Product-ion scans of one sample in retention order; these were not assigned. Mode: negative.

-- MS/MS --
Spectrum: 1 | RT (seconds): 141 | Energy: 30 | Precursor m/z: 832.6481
M/Z          Abund
301.2072     3
307.2651     3
413.2895     2
685.5134     6
711.5263     8
712.5073     2
712.5421     6
738.4752     2
738.5087     9
744.4775     6
755.5891     3
757.5872     9
758.5936     100
770.5860     8
780.6088     4
782.6010     4
800.5417     9
832.6530     6

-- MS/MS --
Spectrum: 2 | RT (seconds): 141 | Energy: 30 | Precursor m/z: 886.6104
M/Z          Abund
141.0191     17
345.2384     16
347.2666     6
770.5356     23
770.5665     28
792.5611     9
792.5869     47
794.5682     38
794.5981     7
796.5899     14
808.5322     14
808.5717     69
812.5251     5
812.5452     10
812.5771     100
824.6442     5
844.6190     46
886.6235     50

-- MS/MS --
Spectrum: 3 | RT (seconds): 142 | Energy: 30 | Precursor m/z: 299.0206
M/Z          Abund
59.0154      25
61.9897      100
173.0146     27
223.0292     36

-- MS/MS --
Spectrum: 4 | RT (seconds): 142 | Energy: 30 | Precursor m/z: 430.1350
M/Z          Abund
59.0166      3
61.9916      16
65.9992      22
89.0305      10
97.0281      29
112.0383     100
125.0236     29
167.0414     7

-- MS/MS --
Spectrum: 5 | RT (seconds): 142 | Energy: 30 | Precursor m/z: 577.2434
M/Z          Abund
253.0984     68
462.2879     92
550.3259     100

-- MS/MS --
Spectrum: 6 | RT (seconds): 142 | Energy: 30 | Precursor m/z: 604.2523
M/Z          Abund
61.9900      100
378.2361     66

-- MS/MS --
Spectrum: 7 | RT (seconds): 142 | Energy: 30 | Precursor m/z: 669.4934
M/Z          Abund
255.2371     3
533.1670     41
537.1962     1
550.1796     3
565.1967     18
565.2242     9
577.1369     6
609.1718     8
609.1965     6
669.4893     100

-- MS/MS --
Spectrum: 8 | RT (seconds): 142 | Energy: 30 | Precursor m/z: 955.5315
M/Z          Abund
273.1800     12
301.2171     28
379.1264     10
397.1362     44
415.1564     9
653.2953     10
681.3187     10
699.3424     100
728.5519     25
728.5752     40
752.5403     3
772.5084     28
955.5227     31

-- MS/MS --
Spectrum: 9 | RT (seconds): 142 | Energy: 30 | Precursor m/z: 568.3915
M/Z          Abund
494.3608     100

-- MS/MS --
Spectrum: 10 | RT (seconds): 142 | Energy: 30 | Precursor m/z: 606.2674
M/Z          Abund
61.9892      48
327.2335     18
422.9746     100
491.3348     7
494.3380     22
546.3121     8
579.3235     23
606.2706     16

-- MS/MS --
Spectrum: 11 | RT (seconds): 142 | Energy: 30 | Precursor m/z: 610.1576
M/Z          Abund
110.9757     42
182.0439     74
182.0508     78
244.0415     27
244.0556     31
280.0028     19
280.0187     48
294.0348     54
311.2866     71
534.1513     27
534.1679     53
536.3622     100

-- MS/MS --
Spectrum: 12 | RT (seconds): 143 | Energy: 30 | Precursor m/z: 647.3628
M/Z          Abund
464.3066     100
537.1880     12
613.2216     21
613.2598     7
630.2176     8

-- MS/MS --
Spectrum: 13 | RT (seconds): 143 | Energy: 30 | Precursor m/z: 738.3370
M/Z          Abund
303.2355     3
555.2794     100
656.4752     3

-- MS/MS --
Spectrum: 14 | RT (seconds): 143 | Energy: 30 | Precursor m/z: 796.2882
M/Z          Abund
289.2093     8
315.1871     11
555.2800     3
613.1976     25
613.2262     100
613.2546     6
722.5043     27
722.5367     5
737.4683     10
744.5475     19
764.5231     17
778.5131     10

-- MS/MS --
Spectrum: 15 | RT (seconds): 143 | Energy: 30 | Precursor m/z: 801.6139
M/Z          Abund
137.0603     2
277.2100     6
278.2108     2
466.3246     3
618.3876     4
680.4655     3
726.5186     4
726.5616     9
727.5391     100
739.5278     3
739.5449     3
741.4980     3
751.5355     17
783.5222     3
801.6069     4

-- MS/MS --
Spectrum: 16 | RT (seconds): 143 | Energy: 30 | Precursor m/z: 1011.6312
M/Z          Abund
168.0341     7
242.0708     25
244.0377     4
244.0527     6
327.2234     5
681.4971     21
707.4743     7
707.4971     76
727.5486     29
750.5399     7
751.5339     15
754.5699     60
766.5488     56
766.5728     75
828.5743     8
828.5895     35
828.6264     71
864.5497     100
891.6036     8

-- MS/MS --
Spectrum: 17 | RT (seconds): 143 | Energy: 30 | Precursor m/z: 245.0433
M/Z          Abund
59.0137      4
61.9893      100
95.9535      4
96.9586      4

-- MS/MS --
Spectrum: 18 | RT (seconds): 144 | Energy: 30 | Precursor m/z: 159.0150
M/Z          Abund
59.0151      77
84.9383      9
97.0299      49
123.9042     100

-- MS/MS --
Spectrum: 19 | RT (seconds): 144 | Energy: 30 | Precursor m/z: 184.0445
M/Z          Abund
98.9620      100

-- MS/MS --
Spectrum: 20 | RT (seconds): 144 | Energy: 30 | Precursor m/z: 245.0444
M/Z          Abund
59.0137      2
61.9886      100
95.9516      2
96.9585      4
168.0315     7

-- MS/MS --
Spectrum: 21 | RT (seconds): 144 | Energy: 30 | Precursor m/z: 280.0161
M/Z          Abund
61.9904      23
76.9711      4
96.9595      100
168.0372     26

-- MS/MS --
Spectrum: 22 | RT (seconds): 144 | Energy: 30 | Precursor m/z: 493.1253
M/Z          Abund
61.9891      100

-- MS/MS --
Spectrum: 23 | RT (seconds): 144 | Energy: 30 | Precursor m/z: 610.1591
M/Z          Abund
110.9754     21
122.9768     34
123.9800     2
168.0317     24
170.0308     12
182.0504     100
242.0710     3
244.0510     54
280.0097     65
294.0317     54
306.0182     15
311.2830     11
534.1481     10
536.3785     19

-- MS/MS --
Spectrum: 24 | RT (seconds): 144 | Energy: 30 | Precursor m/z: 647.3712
M/Z          Abund
199.1372     4
464.3123     100
464.3411     3

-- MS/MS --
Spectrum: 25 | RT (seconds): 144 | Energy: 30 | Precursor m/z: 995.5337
M/Z          Abund
61.9890      3
301.2220     6
379.1210     5
397.1353     3
655.3191     6
657.4752     6
718.5188     13
718.5301     8
812.5673     17
935.5522     7
935.5819     4
995.5379     100

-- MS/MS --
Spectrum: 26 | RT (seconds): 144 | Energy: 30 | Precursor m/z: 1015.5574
M/Z          Abund
273.1862     6
301.2323     5
379.1237     10
397.1199     7
397.1384     18
415.1422     22
653.2990     5
653.3254     6
671.3286     13
681.3347     6
681.3572     5
699.3549     100
699.3911     18
832.5692     55
832.5990     16
832.6525     4
955.5163     28
955.5495     11
995.5460     9

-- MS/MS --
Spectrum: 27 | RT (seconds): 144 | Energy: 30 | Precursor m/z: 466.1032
M/Z          Abund
78.9592      30
97.0293      8
112.0452     36
168.0366     100
196.0444     24
283.2612     43
395.2530     85

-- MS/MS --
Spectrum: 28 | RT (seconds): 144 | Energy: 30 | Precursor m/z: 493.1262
M/Z          Abund
61.9880      100
152.9896     13
282.2548     6

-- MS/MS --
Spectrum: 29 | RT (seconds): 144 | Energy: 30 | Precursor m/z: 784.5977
M/Z          Abund
253.2180     13
255.2418     18
275.1856     14
319.2275     20
347.2617     26
347.2695     10
365.2553     11
365.2760     8
710.5325     15
710.5680     100
784.5936     93

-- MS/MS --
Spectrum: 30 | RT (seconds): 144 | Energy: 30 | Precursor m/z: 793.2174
M/Z          Abund
61.9875      4
182.0430     2
244.0478     6
294.0338     22
365.1025     6
548.1782     5
590.5118     4
610.1940     6
719.5352     100
731.5363     6
784.5544     15

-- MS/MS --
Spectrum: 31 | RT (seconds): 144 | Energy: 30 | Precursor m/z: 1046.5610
M/Z          Abund
61.9883      73
379.1281     16
681.3522     21
863.5862     71
957.5374     100
986.6083     38

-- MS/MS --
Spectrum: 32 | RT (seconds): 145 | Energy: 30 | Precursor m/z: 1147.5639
M/Z          Abund
1147.5913    100
1147.6919    2

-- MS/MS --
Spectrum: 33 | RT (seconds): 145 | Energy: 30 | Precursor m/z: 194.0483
M/Z          Abund
96.9586      100

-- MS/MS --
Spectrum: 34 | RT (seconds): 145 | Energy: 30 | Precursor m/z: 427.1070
M/Z          Abund
59.0147      3
60.9930      3
61.9891      4
96.9602      36
98.9525      2
122.9767     31
123.9837     15
167.0300     10
168.0277     3
168.0379     22
170.0262     7
182.0474     100

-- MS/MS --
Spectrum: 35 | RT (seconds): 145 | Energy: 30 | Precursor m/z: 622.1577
M/Z          Abund
61.9909      9
96.9637      4
110.9750     17
122.9759     2
168.0424     9
182.0471     37
194.0498     13
218.0977     38
244.0477     46
244.0621     11
256.0534     14
280.0160     8
280.0278     11
292.0031     12
294.0197     6
306.0209     20
329.2385     37
547.3233     16
548.3437     100
562.2580     11

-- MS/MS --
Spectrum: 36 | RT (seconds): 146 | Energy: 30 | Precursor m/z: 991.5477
M/Z          Abund
275.2005     23
305.0838     2
379.1225     15
397.1113     2
397.1335     28
415.1453     5
437.2457     3
629.3218     5
655.3253     62
673.3430     34
681.3477     4
699.3563     5
808.5723     3
931.5419     100
958.5374     3

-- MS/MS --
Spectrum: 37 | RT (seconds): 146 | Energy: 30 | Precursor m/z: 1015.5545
M/Z          Abund
273.1864     6
301.2184     8
379.1190     3
397.1320     28
415.1362     3
653.3085     5
653.3393     6
671.3086     4
671.3435     4
681.3521     6
699.3525     100
699.4127     4
832.5396     5
832.5740     63
832.6489     7
931.5212     3
931.5576     7
955.4962     8
955.5223     6
955.5494     32
991.5229     10
991.5634     3

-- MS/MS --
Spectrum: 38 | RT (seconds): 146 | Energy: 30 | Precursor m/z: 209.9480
M/Z          Abund
59.0156      3
61.9895      100
124.9954     3

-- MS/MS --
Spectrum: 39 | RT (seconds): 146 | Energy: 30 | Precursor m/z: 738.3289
M/Z          Abund
555.2797     100

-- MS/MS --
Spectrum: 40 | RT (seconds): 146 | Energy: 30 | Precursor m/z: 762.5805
M/Z          Abund
158.1121     4
255.2250     9
303.2441     8
555.2853     20
559.4666     100
559.5078     8
579.2638     4
688.4169     23
688.4337     9
688.4934     18
688.5360     21

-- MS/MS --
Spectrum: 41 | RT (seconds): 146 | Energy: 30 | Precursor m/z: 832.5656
M/Z          Abund
140.0095     1
345.2431     1
363.2534     1
413.2839     1
436.2744     1
436.2884     1
702.5100     1
744.4797     6
758.5898     4
770.5969     1
780.5864     2
782.5540     1
782.5974     1
800.5477     13
832.5708     100

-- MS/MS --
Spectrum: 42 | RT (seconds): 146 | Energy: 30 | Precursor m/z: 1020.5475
M/Z          Abund
61.9889      9
278.2143     1
302.2135     2
379.1310     2
397.1384     3
656.3075     1
656.3373     1
657.3428     3
658.3453     2
674.3465     2
675.3636     2
681.3572     3
682.3486     6
682.3745     1
699.3483     2
700.3823     2
702.3835     1
960.5379     4
960.5698     11
960.6104     7
984.6005     2
1020.5521    100

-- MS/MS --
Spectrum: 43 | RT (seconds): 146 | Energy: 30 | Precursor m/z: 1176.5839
M/Z          Abund
168.0296     13
218.0230     20
220.0215     6
933.5481     3
933.5717     23
960.5423     9
993.5299     90
993.5540     100
1020.5402    16

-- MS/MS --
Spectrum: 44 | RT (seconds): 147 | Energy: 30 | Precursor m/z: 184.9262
M/Z          Abund
61.9900      100

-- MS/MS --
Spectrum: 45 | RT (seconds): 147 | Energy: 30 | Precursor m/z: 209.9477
M/Z          Abund
61.9889      100

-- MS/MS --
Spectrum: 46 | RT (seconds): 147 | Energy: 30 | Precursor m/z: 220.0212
M/Z          Abund
61.9891      6
79.9587      6
96.9619      100
98.9552      11
168.0323     96
168.0543     3
170.0309     10

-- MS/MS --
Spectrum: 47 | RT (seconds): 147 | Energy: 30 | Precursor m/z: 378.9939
M/Z          Abund
59.0142      100
74.0261      70
116.0305     18

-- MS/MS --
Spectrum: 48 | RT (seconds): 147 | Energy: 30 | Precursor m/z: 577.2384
M/Z          Abund
94.9294      31
152.9384     39
253.0898     100
263.1661     25
299.0327     81

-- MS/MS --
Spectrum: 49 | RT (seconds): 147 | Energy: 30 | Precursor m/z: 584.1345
M/Z          Abund
96.9609      4
168.0351     77
218.0254     100
283.2636     15
509.3443     4
510.3250     6

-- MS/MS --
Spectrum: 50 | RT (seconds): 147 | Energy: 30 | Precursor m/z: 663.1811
M/Z          Abund
551.1902     2
595.1802     3
627.2083     100

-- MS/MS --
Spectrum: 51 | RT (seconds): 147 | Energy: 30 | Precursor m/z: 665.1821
M/Z          Abund
627.1651     3
627.2070     87
629.2103     100

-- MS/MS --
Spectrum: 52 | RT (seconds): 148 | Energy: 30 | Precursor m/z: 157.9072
M/Z          Abund
45.9944      4
61.9896      100

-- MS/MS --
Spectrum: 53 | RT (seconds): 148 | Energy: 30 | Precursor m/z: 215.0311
M/Z          Abund
59.0148      100
136.9155     29

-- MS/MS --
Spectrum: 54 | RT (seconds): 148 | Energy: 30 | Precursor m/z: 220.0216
M/Z          Abund
79.9577      7
96.9595      100
98.9558      13
168.0324     83
170.0276     10

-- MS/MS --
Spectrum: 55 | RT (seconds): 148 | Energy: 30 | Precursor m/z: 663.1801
M/Z          Abund
551.1873     3
627.2052     100

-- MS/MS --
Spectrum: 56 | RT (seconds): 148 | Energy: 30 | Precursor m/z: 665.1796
M/Z          Abund
551.1980     2
597.1948     4
627.2058     100
629.2120     99

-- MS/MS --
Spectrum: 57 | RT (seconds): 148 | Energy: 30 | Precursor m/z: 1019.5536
M/Z          Abund
301.2124     1
302.2160     1
379.1241     1
380.1267     1
397.1259     1
655.3006     1
656.3340     2
657.3375     1
674.3409     1
675.3362     1
681.3395     1
682.3428     1
682.3690     1
683.3602     1
699.3710     1
700.3682     1
701.3583     1
957.5131     1
957.5714     1
959.5560     8
983.5762     1
1019.5482    100

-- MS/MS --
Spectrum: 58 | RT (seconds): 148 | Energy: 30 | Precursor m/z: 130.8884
M/Z          Abund
69.0356      100

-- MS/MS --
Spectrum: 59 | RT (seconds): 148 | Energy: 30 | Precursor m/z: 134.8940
M/Z          Abund
97.9314      2
99.9256      100
134.8940     30

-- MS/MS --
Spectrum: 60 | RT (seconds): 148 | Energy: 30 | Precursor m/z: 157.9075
M/Z          Abund
42.0009      2
61.9893      100

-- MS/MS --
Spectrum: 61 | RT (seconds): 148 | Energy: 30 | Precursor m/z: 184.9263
M/Z          Abund
61.9892      100
63.9950      5

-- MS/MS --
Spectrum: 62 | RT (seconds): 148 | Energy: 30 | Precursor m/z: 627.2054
M/Z          Abund
495.1665     1
540.1526     1
551.1843     8
554.1868     1
595.1765     3
595.1954     2
627.2054     100

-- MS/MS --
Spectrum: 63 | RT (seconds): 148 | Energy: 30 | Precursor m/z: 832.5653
M/Z          Abund
363.2498     2
364.1788     2
413.2892     1
436.2875     1
560.3699     1
587.3989     1
602.3902     1
702.4596     1
744.4755     6
758.6182     2
780.5790     2
780.6058     1
782.5277     3
782.5674     1
782.5815     1
782.6034     1
800.5394     15
832.5687     100

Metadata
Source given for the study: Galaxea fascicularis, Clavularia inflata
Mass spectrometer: ABI Sciex 6600 TripleTOF
Method: HILIC, negative mode
Time: 72 h
Treatment: heat stress (33 °C)
Material: whole coral holobiont
This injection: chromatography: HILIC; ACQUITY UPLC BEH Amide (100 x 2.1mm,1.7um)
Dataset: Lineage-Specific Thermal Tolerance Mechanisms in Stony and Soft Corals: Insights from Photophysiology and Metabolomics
